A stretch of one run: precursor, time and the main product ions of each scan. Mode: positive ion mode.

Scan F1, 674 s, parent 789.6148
192.812,17 231.090,12 249.108,13 291.310,13 325.367,37 337.248,15 341.200,12 353.414,21 367.365,14 377.416,17 470.414,14 551.492,13 561.654,14 563.698,100 564.701,31 565.725,17 574.768,13 580.514,13 787.760,13 787.778,20 787.852,17 787.930,46

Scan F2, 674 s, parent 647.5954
99.085,40 203.245,33 314.368,36 333.348,37 335.356,78 335.392,39 336.356,45 342.333,39 392.399,36 518.557,33 527.658,33 531.428,37 532.539,32 587.671,32 612.169,42 626.630,36 644.683,33 644.822,48 644.874,36 645.323,40 645.737,54 645.751,100

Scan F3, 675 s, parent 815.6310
301.268,3 313.337,4 323.256,3 469.372,19 470.370,5 471.376,3 509.376,4 519.398,9 559.406,3 583.368,4 585.372,4 682.573,4 747.657,100 748.661,55 749.663,23 750.665,6 769.634,5 811.635,14 812.631,14 813.635,9 813.794,4 813.860,4

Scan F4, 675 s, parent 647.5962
135.138,24 217.155,30 219.248,27 221.174,24 279.269,22 315.341,25 335.287,100 387.266,21 391.309,31 431.283,21 527.567,24 533.497,36 547.505,24 550.387,28 561.556,22 642.290,23 644.592,43 645.042,24 645.522,27 645.597,37 645.652,70 646.038,25

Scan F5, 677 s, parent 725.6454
105.071,12 121.103,11 163.078,11 187.143,18 261.219,26 285.242,100 286.246,27 335.257,49 336.260,24 353.273,19 408.910,12 545.454,26 546.475,18 563.466,51 564.463,27 641.356,14 647.486,17 685.440,36 689.497,20 707.509,25 708.513,17 723.537,13

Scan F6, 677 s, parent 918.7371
357.229,8 480.250,11 491.166,9 493.263,12 503.246,11 533.338,9 551.264,100 552.270,47 553.272,27 556.124,9 565.238,10 607.262,13 639.278,35 640.281,8 652.431,8 686.477,12 747.509,16 748.506,9 749.514,10 830.583,11 831.553,9 831.591,9

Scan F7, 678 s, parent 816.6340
270.983,5 285.242,6 329.025,5 447.294,9 469.273,18 470.278,6 519.293,11 555.215,7 556.224,9 557.225,8 747.500,100 748.505,57 749.511,16 750.515,8 769.487,5 770.479,6 812.466,23 813.472,23 813.631,5 814.467,14 814.565,8 815.077,5

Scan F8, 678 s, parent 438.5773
127.074,51 188.881,64 214.243,60 229.037,79 242.286,49 258.223,63 305.154,51 379.890,76 422.388,60 429.931,50 435.748,50 436.296,57 436.417,100

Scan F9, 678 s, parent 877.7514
121.028,9 135.114,9 211.204,9 232.945,9 266.923,9 270.990,14 375.002,10 376.979,11 508.158,9 519.290,11 523.266,9 529.411,10 572.471,10 583.254,19 714.546,10 747.504,42 811.462,100 812.461,74 813.467,28 832.595,9 873.710,10 875.129,11

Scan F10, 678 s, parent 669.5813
173.076,44 226.943,45 269.171,43 301.107,40 338.264,41 359.267,53 372.327,45 393.291,53 394.105,49 401.280,58 463.237,43 467.391,56 484.204,43 508.410,44 511.312,52 573.400,40 627.466,39 628.334,42 666.335,49 666.987,47 667.393,100 667.470,98

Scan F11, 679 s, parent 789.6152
149.017,12 230.992,6 249.003,11 286.250,6 313.268,6 314.269,12 319.227,7 325.233,18 326.231,11 353.266,16 365.157,6 431.393,5 497.315,8 563.463,100 564.466,39 565.470,7 566.480,6 579.296,9 767.464,6 785.554,7 787.440,5 787.605,17

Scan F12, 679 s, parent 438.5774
166.795,78 171.006,77 173.018,64 186.216,59 242.279,100 243.290,67 344.108,58 371.167,56 385.152,70 396.311,67 435.332,56 436.167,55 436.221,56 436.504,64 436.858,61 436.978,56

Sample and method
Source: Cyanobacteria
Mass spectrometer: maXis
Preparation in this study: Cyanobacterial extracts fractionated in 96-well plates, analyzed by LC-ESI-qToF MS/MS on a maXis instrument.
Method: LC-ESI-qToF MS/MS, maXis
Study: Cyanobacteria
Accession: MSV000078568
